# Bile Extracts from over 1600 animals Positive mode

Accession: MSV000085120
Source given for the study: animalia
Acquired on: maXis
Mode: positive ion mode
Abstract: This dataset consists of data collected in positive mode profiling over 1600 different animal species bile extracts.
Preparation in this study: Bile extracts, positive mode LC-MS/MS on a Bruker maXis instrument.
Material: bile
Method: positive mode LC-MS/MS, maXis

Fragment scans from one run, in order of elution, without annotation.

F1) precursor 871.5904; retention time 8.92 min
MZ,Relative intensity
146.977,3
158.958,1
170.121,1
184.063,2
200.950,1
218.925,2
226.950,1
294.874,1
404.896,1
412.866,1
447.345,1
526.219,1
526.265,1
597.467,1
621.481,2
622.482,1
623.496,1
666.464,1
725.552,1
745.482,2
747.516,1
748.508,1
780.567,1
804.553,3
805.555,2
806.563,3
807.538,1
810.543,1
811.517,1
812.511,4
813.515,2
814.517,1
867.571,1
869.525,1
869.562,1
871.594,100

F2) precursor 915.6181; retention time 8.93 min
MZ,Relative intensity
146.980,14
164.992,4
184.071,2
200.957,3
216.926,2
263.115,2
469.311,3
486.373,3
542.482,2
575.489,3
597.483,7
598.492,5
599.464,2
599.500,3
666.478,4
667.482,2
721.357,3
721.451,9
721.483,12
722.493,5
725.509,3
725.557,6
726.562,4
727.561,2
780.354,2
780.418,3
780.554,39
781.459,4
781.561,15
782.561,3
911.643,2
912.594,3
913.462,2
913.589,6
913.655,4
915.616,100

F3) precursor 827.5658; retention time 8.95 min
MZ,Relative intensity
107.085,1
146.983,11
164.989,1
173.090,1
184.070,7
185.081,2
200.946,1
216.920,3
226.942,2
266.846,1
305.966,1
352.897,1
420.878,1
447.266,1
515.243,1
625.452,2
625.513,1
645.428,1
645.479,2
646.489,1
647.484,7
647.508,7
648.494,2
666.473,1
762.509,1
769.485,1
770.482,2
771.493,3
772.480,1
806.468,1
823.594,1
824.557,1
825.527,1
825.572,1
825.636,1
827.566,100

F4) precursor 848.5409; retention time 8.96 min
MZ,Relative intensity
111.084,5
146.981,95
184.057,8
198.859,6
200.954,12
216.925,13
316.859,6
378.928,5
542.492,20
543.489,7
569.368,5
575.403,6
575.488,13
576.492,10
577.517,5
597.481,57
598.460,16
599.471,15
666.477,18
721.370,9
721.479,39
722.473,20
722.538,5
723.484,15
725.499,6
725.551,19
726.589,5
779.540,5
780.397,6
780.558,100
781.393,5
781.511,22
781.557,33
782.537,12
788.518,6
818.577,5

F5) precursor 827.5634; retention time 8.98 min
MZ,Relative intensity
123.121,2
146.982,18
158.958,2
164.997,2
184.070,10
200.949,2
216.926,5
226.947,7
242.154,1
267.850,1
305.992,3
307.257,1
420.880,2
515.252,1
623.531,1
625.462,1
625.516,4
645.467,2
646.494,2
647.371,2
647.499,14
648.502,4
725.558,1
762.476,2
766.594,4
767.599,1
768.584,2
769.484,2
770.456,2
771.495,5
772.496,3
780.562,1
823.595,1
825.505,2
825.614,2
827.563,100

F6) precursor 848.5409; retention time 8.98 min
MZ,Relative intensity
146.981,75
147.970,7
158.963,17
164.992,10
184.079,8
216.915,15
226.953,27
239.248,6
318.867,6
394.896,10
441.241,7
467.105,7
542.488,16
543.475,6
543.519,9
575.506,16
576.516,10
597.462,33
598.490,27
599.496,8
666.489,17
667.480,11
721.462,44
722.429,13
722.472,16
723.493,8
725.546,21
726.579,6
727.559,7
780.314,7
780.386,16
780.545,100
781.546,38
782.562,19
845.596,7
846.433,7

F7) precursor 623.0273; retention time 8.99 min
MZ,Relative intensity
103.008,7
125.990,9
204.983,7
216.914,7
226.951,19
245.937,8
247.942,6
269.929,10
287.950,8
289.940,8
290.924,8
292.914,7
329.959,9
331.935,12
331.960,15
333.947,6
349.954,7
351.958,13
371.952,8
373.941,13
373.979,7
391.979,7
393.966,39
411.980,10
413.950,12
415.951,11
416.950,6
455.988,18
475.998,23
477.981,35
540.002,100
541.008,8
558.010,41
620.406,8
621.404,6
623.031,85

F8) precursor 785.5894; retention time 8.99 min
MZ,Relative intensity
125.000,1
146.982,6
184.072,100
185.075,6
186.076,1
486.264,1
542.488,4
543.493,2
598.490,2
599.466,1
666.486,4
722.485,1
725.551,3
726.571,2
781.539,1
782.191,7
782.567,2
783.183,10
783.534,33

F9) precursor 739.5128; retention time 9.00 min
MZ,Relative intensity
146.981,2
158.963,3
167.047,4
172.024,2
184.033,2
184.074,18
185.079,2
200.952,2
206.900,2
216.886,2
216.919,5
218.892,2
218.920,2
225.040,3
226.944,2
239.092,5
264.262,3
284.988,2
299.057,7
300.041,2
342.864,2
355.070,1
359.028,7
415.210,2
542.478,3
577.527,1
599.461,2
599.500,2
666.479,2
691.514,2
736.456,2
736.537,2
737.430,1
737.507,3
737.581,3
739.511,100

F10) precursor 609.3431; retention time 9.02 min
MZ,Relative intensity
98.074,4
158.962,4
198.857,5
200.948,31
203.011,4
208.888,5
216.924,5
218.904,4
218.927,4
226.949,9
234.130,4
283.212,4
283.266,31
284.264,8
544.264,8
607.348,4
609.341,100

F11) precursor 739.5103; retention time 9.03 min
MZ,Relative intensity
146.982,3
164.008,2
173.064,1
176.055,1
184.015,2
184.075,18
206.872,1
208.861,1
216.925,4
218.924,2
226.958,3
238.845,1
270.981,1
286.905,1
294.937,1
299.068,2
326.815,1
349.912,1
403.238,2
410.865,1
415.041,1
491.302,1
542.464,3
542.507,2
543.496,1
575.423,1
577.517,2
597.477,2
599.508,2
666.481,3
702.461,1
736.447,1
736.495,2
737.472,2
737.545,2
739.515,100

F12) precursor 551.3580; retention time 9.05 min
MZ,Relative intensity
135.002,5
158.963,9
161.123,5
182.977,5
199.093,7
213.156,5
216.922,6
218.921,9
232.031,5
305.146,5
313.179,14
336.170,5
354.897,5
485.334,6
530.513,5
551.357,100

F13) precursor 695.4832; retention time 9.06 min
MZ,Relative intensity
133.985,2
158.961,5
200.952,4
215.077,2
216.863,3
216.919,9
217.947,2
218.909,4
226.950,19
294.941,4
308.909,2
311.279,3
311.913,2
339.297,2
352.900,2
547.146,2
548.960,2
639.388,3
649.278,2
692.511,5
693.424,4
693.473,3
693.541,3
693.614,3
695.488,100

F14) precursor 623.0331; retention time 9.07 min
MZ,Relative intensity
125.990,9
158.962,18
216.924,19
218.922,7
226.954,27
228.973,6
252.937,6
268.987,6
287.943,12
289.937,6
290.922,11
329.964,10
331.901,7
331.953,17
331.989,6
333.946,6
349.949,9
373.956,7
393.961,22
395.966,8
413.972,23
415.976,18
416.949,9
455.931,8
455.968,19
457.993,11
475.951,9
475.990,20
477.992,60
485.373,7
540.007,100
540.999,17
558.014,26
559.011,7
621.426,11
623.029,64

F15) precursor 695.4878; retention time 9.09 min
MZ,Relative intensity
120.988,4
158.958,5
187.069,3
200.942,7
216.903,4
216.926,10
218.922,12
226.949,33
227.957,4
282.274,5
308.129,4
311.287,5
361.314,4
367.943,4
374.837,3
576.489,4
661.892,3
692.477,4
693.418,4
693.466,3
693.514,3
695.482,100

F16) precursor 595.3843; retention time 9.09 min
MZ,Relative intensity
135.001,8
158.961,8
200.954,9
216.925,18
307.318,6
336.943,7
551.379,8
592.447,5
593.474,5
595.385,100

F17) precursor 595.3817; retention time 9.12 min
MZ,Relative intensity
132.972,5
158.962,5
171.067,5
184.842,5
200.954,21
206.892,5
216.926,17
229.047,5
232.157,6
259.113,5
264.858,7
283.254,5
305.274,5
347.168,5
364.258,5
595.380,100

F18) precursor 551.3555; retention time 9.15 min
MZ,Relative intensity
128.043,4
158.961,7
172.982,5
211.035,4
216.928,7
218.113,4
218.919,14
226.944,8
252.258,4
264.274,5
277.879,6
311.031,4
351.000,4
425.205,5
479.246,5
551.356,100

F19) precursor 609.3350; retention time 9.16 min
MZ,Relative intensity
109.970,5
135.002,7
200.946,35
216.919,8
218.896,6
218.923,7
222.142,5
226.948,8
270.972,4
283.250,14
284.263,9
311.279,6
313.182,5
334.818,5
544.282,5
576.686,5
607.324,7
607.436,21
607.485,5
609.339,100

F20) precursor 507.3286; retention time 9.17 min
MZ,Relative intensity
141.049,5
175.035,7
176.066,9
179.028,4
184.860,4
186.022,5
225.054,5
252.887,4
275.174,6
486.374,5
505.329,7
507.326,100

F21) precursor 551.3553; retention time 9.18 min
MZ,Relative intensity
102.048,6
158.967,13
199.085,4
206.890,4
208.854,4
208.989,4
215.031,8
216.912,11
218.910,17
226.932,4
226.954,12
227.949,5
242.832,4
298.349,6
346.091,5
549.436,6
551.352,100

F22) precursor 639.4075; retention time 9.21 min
MZ,Relative intensity
135.001,6
149.098,4
155.023,5
200.955,5
205.048,4
216.926,11
218.925,4
226.960,6
243.948,6
244.018,4
283.191,5
283.263,42
284.263,17
285.259,5
287.134,7
301.133,6
311.226,5
311.298,43
312.264,4
312.300,12
313.298,10
487.207,4
602.989,4
637.289,4
637.382,5
639.405,100

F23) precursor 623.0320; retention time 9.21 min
MZ,Relative intensity
125.988,10
158.959,29
206.896,7
216.890,7
216.921,50
218.917,8
226.952,37
247.934,8
266.926,7
267.942,15
269.936,18
287.952,11
289.947,17
307.953,8
309.943,12
331.946,21
351.962,13
371.960,7
373.967,14
393.970,34
395.961,14
413.953,17
413.978,25
415.954,20
455.964,13
457.976,9
475.986,19
476.997,12
477.989,58
478.957,11
495.997,7
540.003,100
541.017,16
558.014,38
621.438,10
623.024,70

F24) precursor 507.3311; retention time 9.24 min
MZ,Relative intensity
111.044,6
127.038,7
142.159,5
223.049,6
254.250,7
469.336,5
469.387,6
505.346,13
505.448,10
507.326,100

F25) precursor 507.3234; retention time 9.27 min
MZ,Relative intensity
127.035,7
185.084,4
221.033,5
226.947,5
287.176,8
297.127,4
454.261,5
505.333,8
505.434,6
507.326,100

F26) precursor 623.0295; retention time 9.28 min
MZ,Relative intensity
125.995,9
176.063,8
204.976,13
216.919,27
226.952,35
287.953,8
289.952,9
290.929,18
291.891,8
291.970,9
301.149,7
308.952,7
329.945,9
331.937,8
333.964,11
349.964,9
351.954,14
352.954,7
353.962,7
354.938,8
391.977,7
393.960,25
413.951,9
413.980,13
415.967,16
455.990,28
456.988,8
475.988,17
477.993,44
540.005,100
541.012,16
558.007,28
619.516,7
620.466,10
621.397,17
623.026,87

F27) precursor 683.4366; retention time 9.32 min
MZ,Relative intensity
158.967,9
200.951,7
206.892,11
216.922,69
218.916,7
226.948,40
304.159,6
354.900,5
355.084,5
640.966,6
681.428,10
681.530,5
683.432,100

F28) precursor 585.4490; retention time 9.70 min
MZ,Relative intensity
122.096,3
148.937,3
176.063,6
198.850,3
200.953,11
208.892,3
216.924,4
226.940,5
243.934,3
246.041,3
264.840,3
296.267,3
325.214,3
452.859,3
529.383,17
530.439,3
583.412,3
585.445,100

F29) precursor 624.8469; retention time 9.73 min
MZ,Relative intensity
105.983,2
125.992,2
158.965,20
175.033,2
216.919,30
218.922,5
226.950,41
227.954,3
247.944,2
269.935,2
274.932,2
285.940,2
287.935,2
289.956,5
290.927,3
294.944,3
309.958,4
331.956,3
334.940,3
336.960,2
351.965,3
352.922,3
393.956,5
413.968,5
415.969,5
455.973,3
475.968,5
477.982,7
539.992,10
540.020,13
557.976,3
558.011,7
621.910,9
622.031,100
622.973,5
623.032,17

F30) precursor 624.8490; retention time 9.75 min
MZ,Relative intensity
107.084,3
158.964,21
176.071,3
204.970,3
216.924,42
217.922,3
218.921,13
226.852,3
226.910,4
226.950,48
243.938,5
268.957,3
269.934,4
283.260,3
291.879,3
311.267,4
331.939,4
351.965,3
352.897,4
354.929,3
373.964,4
393.946,3
393.989,3
455.987,5
476.005,6
477.975,8
478.998,3
540.002,15
540.945,4
541.018,4
558.011,7
621.414,4
621.865,6
622.029,100
622.885,8
623.011,17

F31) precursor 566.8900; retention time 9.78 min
MZ,Relative intensity
158.921,6
158.963,53
175.039,6
176.063,5
177.049,6
200.098,4
200.961,7
218.915,6
226.952,100
371.167,4
564.382,6
565.360,16

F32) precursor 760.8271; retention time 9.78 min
MZ,Relative intensity
125.000,2
134.998,4
158.967,15
183.986,3
184.073,100
185.081,5
186.080,2
200.930,1
200.953,2
206.895,3
216.922,27
217.928,2
218.916,8
219.927,2
226.908,3
226.952,38
227.947,2
228.873,2
230.034,1
232.905,1
284.900,2
286.900,3
322.986,1
336.931,2
352.843,2
352.898,4
354.893,4
356.908,1
362.931,3
402.802,2
420.839,2
420.880,3
439.914,1
504.284,1
758.525,1
758.569,2

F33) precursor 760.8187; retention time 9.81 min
MZ,Relative intensity
158.961,7
174.958,2
176.062,2
184.072,100
185.075,4
186.077,3
200.952,5
216.919,22
218.868,2
218.915,10
226.951,34
227.952,2
230.988,2
284.879,1
286.964,2
294.941,3
352.894,7
354.890,3
362.906,2
386.858,2
422.893,2
490.950,1
553.406,2
559.519,3
639.509,3
758.548,3

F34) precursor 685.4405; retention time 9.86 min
MZ,Relative intensity
158.967,2
162.041,1
176.068,1
200.958,1
206.896,2
208.890,1
216.920,8
218.914,4
219.101,1
226.918,1
226.952,6
241.072,1
274.884,1
294.934,1
342.799,1
344.867,1
347.021,1
352.874,1
378.786,1
420.891,1
478.916,1
549.502,1
559.518,1
618.525,1
619.494,1
627.849,1
682.515,1
683.297,1
683.431,11
685.436,100

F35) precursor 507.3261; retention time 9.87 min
MZ,Relative intensity
107.966,5
120.989,6
162.008,6
174.947,5
175.033,7
176.032,7
176.068,15
177.060,6
243.123,6
304.966,5
365.344,5
389.200,5
505.320,10
507.326,100

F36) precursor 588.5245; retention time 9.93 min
MZ,Relative intensity
175.029,10
190.036,5
190.923,11
200.952,18
203.043,5
216.889,6
216.918,6
226.951,7
300.252,5
586.460,8
588.526,100

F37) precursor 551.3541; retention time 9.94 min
MZ,Relative intensity
134.994,3
158.965,11
175.039,5
216.921,11
218.914,11
219.064,4
222.115,4
226.945,4
259.112,3
264.270,12
282.261,5
282.286,5
297.044,3
551.353,100

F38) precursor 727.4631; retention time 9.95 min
MZ,Relative intensity
135.003,2
146.981,1
200.949,1
216.923,2
218.915,1
226.951,3
270.985,1
542.489,2
543.495,1
588.481,4
588.531,7
589.534,5
590.541,1
666.486,2
667.494,1
685.201,2
685.271,4
685.434,100
686.242,2
686.435,53
687.444,11
688.443,2
703.437,1
727.463,8

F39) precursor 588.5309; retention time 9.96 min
MZ,Relative intensity
135.001,9
158.960,7
159.963,4
184.983,7
190.928,8
192.919,4
200.952,19
216.912,5
226.950,9
227.959,4
260.896,4
462.028,4
588.525,100

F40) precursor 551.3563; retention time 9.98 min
MZ,Relative intensity
158.933,5
158.959,9
199.098,3
213.021,4
216.921,10
218.928,9
221.133,4
226.952,13
264.264,4
292.973,4
298.321,4
350.986,4
377.023,3
425.213,4
465.253,4
536.216,4
548.484,4
549.326,5
551.352,100
